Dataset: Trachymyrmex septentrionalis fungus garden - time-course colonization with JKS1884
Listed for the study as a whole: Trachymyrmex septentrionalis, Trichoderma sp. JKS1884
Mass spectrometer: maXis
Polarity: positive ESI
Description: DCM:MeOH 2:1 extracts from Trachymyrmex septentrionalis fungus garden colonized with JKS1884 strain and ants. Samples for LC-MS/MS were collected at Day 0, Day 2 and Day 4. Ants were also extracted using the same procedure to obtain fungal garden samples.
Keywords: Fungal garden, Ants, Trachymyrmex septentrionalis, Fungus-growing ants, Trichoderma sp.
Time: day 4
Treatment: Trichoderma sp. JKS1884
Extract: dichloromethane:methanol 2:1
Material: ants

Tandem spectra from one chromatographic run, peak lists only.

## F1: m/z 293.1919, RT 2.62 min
	95.090=3.2
	101.029=5.6
	102.097=39.7
	103.100=3.3
	123.081=2.0
	123.121=22.4
	124.126=4.5
	128.114=2.8
	135.121=2.4
	145.052=28.2
	146.056=2.6
	162.079=2.8
	184.171=3.6
	193.142=2.8
	202.069=3.4
	202.108=100.0
	203.111=15.0
	204.109=3.0

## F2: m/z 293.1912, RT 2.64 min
	101.026=2.3
	102.096=31.1
	123.119=17.3
	128.109=3.4
	145.053=25.5
	146.056=2.7
	162.079=5.5
	178.015=2.1
	184.104=2.4
	193.133=3.5
	202.109=100.0
	203.112=10.7
	285.193=2.2
	293.191=2.4

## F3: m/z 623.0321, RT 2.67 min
	269.937=5.1
	289.943=7.2
	331.953=13.1
	351.961=7.9
	373.964=4.1
	393.970=22.9
	413.978=14.2
	415.970=13.4
	455.986=19.3
	457.984=6.7
	475.993=21.5
	477.988=37.5
	478.988=5.1
	540.005=100.0
	541.007=11.4
	558.017=32.9
	559.018=4.4
	623.032=95.6

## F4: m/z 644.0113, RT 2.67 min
	168.094=6.0
	183.043=7.6
	185.947=6.6
	210.145=8.6
	218.029=5.9
	277.030=5.7
	310.998=7.6
	371.957=5.8
	497.993=7.7
	560.956=7.0
	582.029=7.5
	602.022=97.5
	603.022=12.3
	622.001=6.2
	622.043=8.7
	639.960=6.8
	641.493=7.5
	644.006=100.0

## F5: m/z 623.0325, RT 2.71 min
	289.943=7.8
	331.953=12.4
	333.948=4.5
	351.960=9.1
	353.955=4.5
	373.964=4.5
	393.970=25.1
	413.975=13.1
	415.971=14.4
	455.987=23.2
	457.982=6.4
	475.993=21.8
	477.989=37.7
	478.987=4.4
	540.005=100.0
	541.008=11.1
	558.017=32.0
	623.032=92.6

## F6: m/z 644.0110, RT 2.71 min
	202.127=6.8
	272.936=7.6
	483.995=6.2
	493.333=6.1
	518.002=8.0
	541.988=6.0
	559.973=6.7
	561.998=8.4
	564.013=6.0
	582.010=12.4
	601.957=9.7
	602.024=67.1
	603.022=18.9
	604.037=10.9
	619.956=7.0
	640.003=6.1
	641.511=7.9
	644.012=100.0

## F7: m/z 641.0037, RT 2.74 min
	234.105=5.2
	250.125=3.9
	265.116=3.9
	310.973=4.0
	331.011=4.9
	402.906=4.2
	424.895=4.8
	455.976=4.3
	517.995=8.7
	518.048=3.9
	520.010=8.2
	540.016=10.1
	558.033=4.4
	582.016=3.9
	583.025=4.7
	602.022=100.0
	603.027=14.7
	640.995=12.8

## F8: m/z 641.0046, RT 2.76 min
	172.035=3.7
	218.969=3.5
	263.018=3.5
	265.090=4.5
	455.988=5.6
	517.992=7.8
	540.007=10.1
	551.435=3.1
	582.043=3.2
	590.188=3.2
	601.937=4.7
	602.020=100.0
	603.026=23.3
	605.041=3.6
	619.971=4.7
	622.033=8.9
	637.977=3.2
	641.001=16.7

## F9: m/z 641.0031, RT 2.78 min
	166.094=5.0
	299.989=5.8
	393.971=5.4
	414.007=4.8
	444.999=6.0
	457.986=6.5
	479.985=5.7
	497.101=5.4
	518.007=6.9
	540.016=6.4
	540.939=5.6
	563.102=5.6
	582.022=11.0
	601.018=5.1
	602.025=100.0
	603.030=24.3
	604.027=6.4
	641.012=16.9

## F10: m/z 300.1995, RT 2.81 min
	116.112=9.3
	123.120=20.2
	144.108=9.2
	145.056=12.6
	159.067=32.8
	162.077=8.2
	163.090=6.8
	169.098=11.8
	184.134=6.7
	202.109=89.9
	203.113=10.0
	216.124=100.0
	217.123=17.3
	227.142=52.0
	242.132=11.5
	245.152=53.7
	246.161=8.2
	257.242=9.2

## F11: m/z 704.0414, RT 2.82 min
	273.094=5.7
	326.030=5.9
	331.220=5.4
	442.944=5.4
	454.794=5.3
	465.018=6.1
	582.024=12.8
	583.033=9.4
	602.023=32.2
	622.019=5.5
	644.009=100.0
	645.016=14.2
	646.014=6.7
	685.976=10.3

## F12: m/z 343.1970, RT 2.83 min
	99.049=5.5
	102.094=5.0
	123.120=12.6
	125.056=5.8
	135.048=5.0
	145.049=19.7
	163.078=7.3
	187.143=7.8
	195.017=5.0
	198.076=4.7
	199.184=16.1
	202.110=100.0
	203.114=13.1
	228.125=7.3
	243.148=9.5
	267.971=5.8
	305.186=5.5
	341.269=5.3

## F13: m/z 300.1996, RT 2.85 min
	101.029=5.6
	115.043=4.5
	116.111=4.2
	123.120=18.2
	143.093=4.5
	145.053=13.6
	159.068=13.7
	165.118=4.1
	202.111=100.0
	203.111=10.3
	216.124=50.8
	217.126=8.9
	227.141=17.6
	241.148=5.0
	245.149=18.2
	250.134=4.1
	257.251=7.2
	298.196=5.0

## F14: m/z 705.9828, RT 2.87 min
	298.965=5.1
	433.981=5.5
	447.144=5.2
	488.293=5.8
	488.974=5.1
	499.994=5.1
	582.011=8.5
	582.037=9.4
	588.630=6.0
	602.016=21.7
	622.047=7.7
	637.984=8.4
	644.013=100.0
	644.996=7.4
	645.957=5.7
	646.030=5.1
	685.964=6.5
	705.979=39.6

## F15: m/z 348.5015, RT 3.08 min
	123.123=12.9
	145.053=14.7
	156.099=5.5
	157.135=11.8
	159.068=21.8
	159.121=7.2
	202.109=100.0
	203.116=15.1
	206.106=5.5
	216.125=37.8
	228.128=10.6
	231.135=6.0
	245.149=23.0
	249.969=5.6
	250.150=11.1
	261.120=7.1
	324.219=6.5
	341.235=8.8

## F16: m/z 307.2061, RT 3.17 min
	109.103=6.9
	116.113=42.2
	123.122=51.0
	136.069=7.9
	145.052=33.9
	159.070=16.2
	176.095=8.1
	179.078=6.9
	193.084=6.8
	201.970=6.6
	202.109=100.0
	203.112=12.4
	207.230=6.5
	216.122=55.6
	217.135=9.2
	221.120=6.3
	228.122=7.7
	242.142=9.2

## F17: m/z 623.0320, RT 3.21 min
	289.943=6.9
	291.940=5.0
	331.953=12.4
	333.949=4.4
	351.958=9.0
	353.956=5.0
	393.969=23.9
	395.967=4.5
	413.976=15.0
	415.971=13.9
	455.986=20.1
	457.981=7.0
	475.992=24.1
	477.987=42.2
	540.004=100.0
	541.007=12.1
	558.016=32.9
	623.032=93.0

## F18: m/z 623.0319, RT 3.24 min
	289.943=7.1
	331.953=10.9
	351.960=8.1
	353.954=4.6
	373.963=4.6
	393.969=23.2
	395.966=4.7
	413.976=15.8
	415.971=13.3
	455.987=19.8
	457.982=7.0
	475.992=22.1
	477.989=38.4
	478.986=4.8
	540.005=100.0
	541.007=11.5
	558.016=34.5
	623.030=92.1

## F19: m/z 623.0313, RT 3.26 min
	289.944=5.4
	291.939=4.5
	311.948=4.4
	331.953=10.1
	351.960=8.1
	373.962=4.3
	393.968=22.1
	413.976=14.5
	415.970=12.2
	455.986=18.6
	457.981=5.5
	475.993=21.4
	477.989=36.8
	478.986=4.5
	540.004=100.0
	541.009=10.4
	558.015=31.9
	623.031=92.3

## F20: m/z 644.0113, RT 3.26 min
	102.094=10.7
	220.031=9.0
	268.052=8.7
	274.927=7.6
	296.167=7.8
	306.859=6.9
	315.058=8.1
	336.952=7.6
	427.446=9.3
	455.991=7.8
	470.708=7.6
	518.007=12.9
	538.014=11.7
	602.023=95.4
	603.023=15.2
	622.029=6.7
	637.979=12.0
	644.009=100.0

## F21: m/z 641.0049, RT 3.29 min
	211.159=5.9
	228.171=4.7
	252.008=5.3
	259.029=4.9
	354.003=4.9
	407.124=5.3
	425.038=5.3
	445.218=6.1
	465.094=4.8
	540.003=15.3
	561.986=10.3
	581.132=4.7
	582.020=7.1
	586.050=4.7
	602.024=100.0
	603.022=14.0
	619.966=7.1
	641.000=31.5

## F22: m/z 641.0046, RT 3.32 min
	203.067=18.4
	209.975=8.3
	216.132=8.3
	222.111=8.0
	249.953=8.7
	349.090=8.7
	373.147=7.7
	483.333=8.2
	495.992=7.8
	526.170=8.8
	540.012=7.7
	582.014=12.2
	601.788=7.8
	602.023=100.0
	603.026=11.4
	622.031=10.5
	637.972=9.7
	641.006=31.3

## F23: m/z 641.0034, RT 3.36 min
	133.054=7.3
	298.181=6.2
	298.204=6.6
	339.105=5.5
	393.961=7.9
	445.146=6.6
	478.008=5.6
	501.983=6.0
	539.091=6.2
	539.998=8.1
	542.004=6.0
	582.021=8.2
	583.003=6.1
	601.864=6.3
	602.020=100.0
	603.022=21.1
	637.964=6.0
	641.012=15.2

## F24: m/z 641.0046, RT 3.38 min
	216.125=4.7
	217.125=4.7
	327.082=4.2
	384.171=4.7
	398.265=4.9
	455.977=5.3
	487.336=4.9
	501.917=4.5
	518.017=4.7
	539.994=5.7
	540.021=5.2
	562.017=4.4
	582.019=8.4
	589.355=4.2
	602.025=100.0
	603.029=16.3
	622.027=4.7
	641.010=17.1

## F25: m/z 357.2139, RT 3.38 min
	115.041=7.9
	123.122=8.8
	143.094=8.0
	144.078=5.0
	145.056=4.4
	159.066=12.7
	176.095=7.7
	202.109=59.5
	203.109=6.3
	216.124=100.0
	217.130=18.6
	227.140=9.6
	228.126=10.2
	233.068=4.6
	242.138=5.1
	245.150=11.3
	324.218=8.1
	346.155=4.6

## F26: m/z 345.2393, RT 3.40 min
	114.094=3.0
	114.106=2.8
	114.132=100.0
	115.136=6.2
	120.084=25.8
	121.091=2.0
	175.121=18.0
	185.106=11.9
	186.110=3.0
	233.165=23.9
	234.168=4.0
	239.150=3.4
	261.163=8.1
	271.176=8.6
	288.204=10.5

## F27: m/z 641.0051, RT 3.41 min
	114.131=4.7
	208.010=4.7
	210.930=5.0
	267.945=4.7
	272.116=4.7
	310.990=5.3
	328.998=5.0
	395.150=4.8
	425.213=4.8
	435.978=6.9
	455.987=4.7
	539.994=4.9
	542.002=5.1
	582.013=5.4
	602.028=100.0
	603.045=9.6
	604.058=5.0
	641.011=24.4

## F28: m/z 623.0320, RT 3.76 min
	289.944=7.4
	290.927=4.9
	291.937=4.5
	331.953=10.8
	351.960=9.5
	353.954=4.6
	373.963=5.2
	393.969=22.5
	413.977=14.5
	415.972=13.2
	455.985=19.8
	457.981=6.9
	475.992=23.2
	477.989=39.2
	540.005=100.0
	541.008=12.8
	558.016=33.3
	623.032=85.3

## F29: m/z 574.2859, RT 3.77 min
	95.058=5.0
	99.049=12.1
	116.066=5.1
	123.119=9.4
	127.092=7.5
	159.068=31.6
	160.065=10.2
	176.086=5.5
	216.124=100.0
	217.128=19.1
	242.145=6.8
	297.082=4.6
	330.013=5.1
	360.166=43.1
	361.174=7.2
	493.056=4.8
	572.034=7.8
	574.290=9.3

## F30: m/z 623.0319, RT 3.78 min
	287.948=4.3
	289.944=7.8
	291.938=4.4
	331.953=11.5
	351.960=9.2
	353.956=4.9
	373.965=4.8
	393.969=21.8
	413.977=14.7
	415.973=14.1
	455.986=20.1
	457.981=5.8
	475.993=22.6
	477.989=39.4
	540.006=100.0
	541.009=11.0
	558.017=32.2
	623.033=95.4

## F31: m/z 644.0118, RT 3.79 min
	284.077=9.1
	328.976=8.6
	331.956=10.3
	371.964=8.0
	373.960=10.1
	390.986=8.4
	455.989=14.5
	518.018=9.6
	562.018=8.1
	582.019=13.1
	583.033=8.2
	602.029=56.1
	603.027=13.6
	604.033=10.3
	617.970=8.4
	621.960=10.2
	637.978=8.0
	644.013=100.0

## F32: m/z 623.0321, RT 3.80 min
	287.948=4.3
	289.943=7.6
	290.928=4.5
	331.954=11.8
	351.961=9.2
	353.954=5.0
	393.971=22.1
	413.977=15.2
	415.972=13.5
	455.988=21.3
	457.982=7.2
	475.993=23.5
	477.989=38.7
	478.989=4.6
	540.006=100.0
	541.009=12.0
	558.017=35.6
	623.033=91.1

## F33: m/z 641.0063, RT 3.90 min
	281.001=5.5
	373.967=6.1
	435.981=4.5
	455.979=5.1
	456.989=5.1
	517.991=11.4
	518.029=5.4
	539.999=5.3
	562.039=4.7
	582.011=10.4
	601.948=7.8
	602.022=100.0
	603.024=15.6
	604.037=10.4
	619.959=5.0
	622.031=7.7
	637.967=7.2
	641.014=11.1

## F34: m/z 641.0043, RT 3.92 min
	102.066=3.7
	131.094=3.4
	167.088=4.2
	169.088=3.9
	202.158=3.7
	390.936=3.7
	538.003=3.7
	540.013=3.9
	540.998=3.8
	541.971=4.2
	581.258=4.2
	582.022=4.1
	602.021=100.0
	602.106=4.5
	603.026=19.1
	605.007=4.9
	622.028=3.6
	637.982=6.3

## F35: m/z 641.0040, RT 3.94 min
	199.072=4.2
	371.966=4.4
	393.897=3.8
	415.971=4.8
	444.868=4.7
	455.974=4.9
	495.094=3.8
	517.965=4.9
	517.999=5.9
	519.984=5.3
	538.005=4.4
	540.012=8.8
	582.018=5.9
	582.046=5.8
	582.996=4.1
	602.027=100.0
	603.021=7.2
	640.998=6.3

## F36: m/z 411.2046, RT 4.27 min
	189.078=7.0
	207.055=7.5
	207.091=14.3
	209.115=4.1
	220.088=4.5
	225.079=5.6
	226.105=4.2
	238.138=4.1
	243.090=18.2
	247.117=7.2
	261.102=100.0
	262.104=12.8
	279.123=7.2
	281.107=6.0
	291.155=4.0
	292.196=4.4
	341.230=5.6
	359.247=5.3

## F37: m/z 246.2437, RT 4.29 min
	95.091=7.0
	102.095=15.8
	106.090=13.1
	124.091=23.9
	140.919=7.3
	148.092=8.4
	150.137=9.4
	184.031=6.3
	190.165=6.5
	191.031=6.4
	202.217=8.9
	203.217=6.2
	205.075=6.1
	206.033=6.7
	228.233=39.6
	235.063=5.4
	246.242=100.0

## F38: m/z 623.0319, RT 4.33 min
	287.945=4.9
	289.942=7.6
	331.953=13.1
	351.958=9.7
	353.954=4.6
	393.969=23.8
	395.964=4.4
	413.975=13.6
	415.971=13.3
	455.986=20.6
	457.982=6.8
	475.993=23.7
	477.988=38.8
	540.004=100.0
	541.007=11.4
	558.016=31.9
	559.018=4.8
	623.031=98.6

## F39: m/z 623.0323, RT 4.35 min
	289.944=5.9
	329.958=4.1
	331.953=10.5
	351.959=7.2
	393.970=18.5
	413.975=13.5
	415.972=12.6
	455.986=16.4
	457.986=5.0
	475.992=19.7
	477.988=34.7
	478.986=4.7
	540.005=89.2
	541.007=11.4
	558.015=32.7
	559.020=3.9
	623.032=100.0

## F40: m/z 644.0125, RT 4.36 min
	158.964=6.5
	174.092=6.7
	194.947=6.8
	203.969=7.2
	314.159=6.9
	316.944=6.6
	399.130=6.6
	414.874=6.9
	419.023=7.6
	516.129=7.1
	518.024=10.2
	538.000=9.0
	582.025=15.0
	602.026=60.2
	603.039=19.5
	604.032=7.3
	637.972=14.0
	644.011=100.0

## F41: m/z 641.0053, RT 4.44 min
	126.005=7.6
	129.107=5.1
	214.116=7.4
	242.946=4.8
	257.126=5.5
	349.974=4.6
	486.011=4.7
	486.828=5.6
	487.094=4.7
	501.012=4.6
	518.007=12.5
	520.023=6.6
	538.001=7.8
	602.024=100.0
	603.026=28.1
	622.018=4.6
	637.989=6.4
	640.998=7.7

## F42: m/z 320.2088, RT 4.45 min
	95.075=5.5
	109.106=5.5
	136.044=4.8
	136.065=100.0
	137.069=14.8
	141.158=5.5
	147.123=4.5
	169.996=4.1
	202.114=7.9
	243.058=4.8
	245.037=4.4
	245.112=4.3
	245.877=4.7
	255.035=4.6
	255.926=4.3
	259.070=4.9
	272.861=6.0
	320.208=30.5

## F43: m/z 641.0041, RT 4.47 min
	120.980=7.7
	268.108=7.8
	295.033=6.9
	359.244=7.0
	366.160=8.7
	371.982=10.5
	476.968=7.6
	517.996=10.0
	537.999=11.5
	540.013=8.3
	551.251=7.1
	562.012=8.4
	582.017=11.8
	602.027=100.0
	603.034=10.4
	619.329=8.3
	636.186=8.6
	637.970=10.9

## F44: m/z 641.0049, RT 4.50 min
	136.066=17.4
	181.085=16.1
	231.099=16.7
	252.126=13.2
	271.760=11.9
	280.150=10.3
	293.102=14.5
	301.039=12.3
	318.102=10.6
	360.846=14.3
	385.161=10.6
	403.045=14.8
	497.104=11.0
	501.000=15.0
	521.177=12.6
	582.012=16.7
	602.026=100.0
	641.007=19.4

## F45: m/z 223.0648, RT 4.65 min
	113.971=18.8
	120.059=21.7
	132.085=17.1
	151.107=22.8
	155.968=16.8
	169.003=17.6
	170.037=18.5
	175.978=23.1
	177.087=17.1
	189.042=18.2
	190.961=18.8
	191.002=78.0
	192.005=17.6
	206.097=19.7
	206.942=17.6
	207.033=100.0
	209.011=53.8
	219.069=16.8

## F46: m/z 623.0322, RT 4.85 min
	269.937=3.9
	287.947=4.0
	289.945=7.2
	331.953=11.4
	351.959=9.3
	353.955=4.1
	393.970=23.7
	413.977=14.9
	415.972=14.4
	455.986=21.5
	457.984=7.2
	475.994=23.1
	477.990=37.1
	478.988=4.9
	540.006=100.0
	541.009=11.8
	558.017=33.5
	623.033=92.1

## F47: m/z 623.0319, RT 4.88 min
	287.948=4.7
	289.944=6.4
	331.955=11.4
	333.950=4.4
	351.961=8.9
	353.955=5.0
	393.971=22.1
	395.966=4.9
	413.977=15.1
	415.972=13.4
	455.988=18.7
	457.983=7.8
	475.994=23.1
	477.990=38.3
	540.006=100.0
	541.009=9.9
	558.018=31.7
	623.032=93.5

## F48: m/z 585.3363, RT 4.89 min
	123.120=14.6
	139.049=6.6
	140.072=7.7
	159.065=24.8
	216.124=100.0
	217.125=36.9
	228.122=6.6
	267.943=7.5
	350.239=8.2
	359.926=6.3
	371.220=17.0
	455.989=9.2
	475.989=9.8
	493.991=10.2
	558.014=18.3
	559.016=10.9
	559.059=6.8
	585.331=6.4

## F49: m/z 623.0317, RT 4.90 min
	269.938=5.2
	289.944=6.4
	331.953=11.5
	351.961=8.9
	373.962=4.4
	393.970=21.5
	413.976=15.8
	415.971=13.4
	455.986=21.1
	457.983=5.8
	475.993=24.0
	477.987=38.0
	478.987=5.1
	540.004=100.0
	541.008=11.0
	558.016=33.6
	559.016=4.3
	623.031=92.8

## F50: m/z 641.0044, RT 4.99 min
	95.056=5.7
	141.001=6.4
	164.942=6.1
	296.206=5.5
	330.876=5.5
	445.150=5.8
	477.988=6.3
	499.969=5.2
	510.975=5.5
	521.254=5.5
	539.046=5.4
	582.019=5.4
	587.817=5.6
	602.019=100.0
	602.927=6.2
	603.034=10.7
	631.483=5.2
	639.302=7.0

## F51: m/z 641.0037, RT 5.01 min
	99.990=12.1
	100.955=9.4
	223.128=11.1
	281.119=10.5
	329.992=16.0
	352.940=15.3
	383.253=8.9
	390.185=8.9
	419.027=14.0
	425.164=9.4
	437.985=9.9
	473.234=10.5
	477.982=9.4
	517.994=9.1
	599.994=10.6
	602.020=100.0
	603.024=36.9
	637.994=15.9

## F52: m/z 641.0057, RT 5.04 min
	178.138=10.3
	258.911=8.2
	259.056=7.7
	364.060=10.1
	379.042=7.6
	438.114=6.8
	518.006=15.0
	543.100=9.1
	562.010=16.4
	589.514=9.0
	602.025=100.0
	640.997=12.6

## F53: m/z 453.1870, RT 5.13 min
	95.095=6.3
	97.096=5.9
	107.093=6.4
	135.081=6.7
	146.050=6.0
	201.038=5.7
	235.091=4.8
	256.038=5.9
	267.084=5.5
	283.096=5.3
	285.101=6.6
	333.209=9.2
	341.235=5.3
	355.152=5.6
	368.191=4.8
	391.170=5.9
	451.353=4.8
	453.185=100.0

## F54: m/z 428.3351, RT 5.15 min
	95.093=8.0
	107.096=7.9
	109.107=4.9
	123.121=5.4
	133.070=100.0
	144.100=7.8
	157.144=4.8
	179.184=6.5
	189.025=5.6
	202.109=5.2
	203.023=5.3
	221.226=20.2
	239.238=26.7
	269.106=4.9
	275.117=4.8
	292.161=4.8
	308.887=5.8
	428.337=38.2

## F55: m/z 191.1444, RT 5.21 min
	95.057=2.2
	103.061=4.3
	105.077=3.0
	107.054=100.0
	108.059=17.5
	121.068=38.0
	122.071=2.1
	135.081=5.8
	136.088=2.2
	149.104=4.4
	150.104=2.7

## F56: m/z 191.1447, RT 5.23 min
	103.060=10.5
	105.073=7.4
	107.054=100.0
	108.059=3.7
	117.968=4.5
	121.068=37.1
	121.103=2.5
	122.072=4.1
	132.060=3.3
	133.073=2.7
	134.080=2.4
	135.023=2.2
	135.049=4.6
	135.082=4.6
	141.074=2.2
	149.096=11.7
	163.026=2.6
	181.051=2.1

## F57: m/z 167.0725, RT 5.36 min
	95.055=26.5
	96.058=6.4
	111.051=13.2
	112.056=6.5
	121.010=4.7
	121.034=100.0
	122.037=11.5
	123.040=2.5
	138.060=2.2
	139.040=7.1
	149.064=12.3
	150.063=4.7

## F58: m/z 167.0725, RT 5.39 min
	95.055=58.6
	111.050=15.5
	120.087=8.1
	120.978=3.6
	121.001=5.2
	121.033=100.0
	122.034=7.1
	123.048=17.6
	124.094=7.6
	125.036=4.1
	149.060=10.3
	151.081=8.3
	152.089=4.0

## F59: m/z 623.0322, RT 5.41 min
	289.943=6.3
	331.954=9.2
	351.960=7.2
	353.955=4.2
	373.964=3.6
	393.969=19.8
	395.966=4.6
	413.977=12.7
	415.972=11.8
	455.986=19.0
	457.985=5.7
	475.993=19.6
	477.989=35.1
	478.986=5.3
	540.005=90.9
	541.010=9.9
	558.017=31.0
	623.032=100.0

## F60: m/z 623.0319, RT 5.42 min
	125.995=4.4
	287.947=5.1
	289.942=7.0
	331.954=12.0
	351.960=8.4
	353.954=5.3
	393.970=20.7
	413.975=14.3
	415.971=13.6
	455.987=17.8
	457.982=7.1
	475.994=21.6
	477.989=37.1
	478.988=4.4
	540.006=100.0
	541.009=11.3
	558.016=30.9
	623.031=89.7
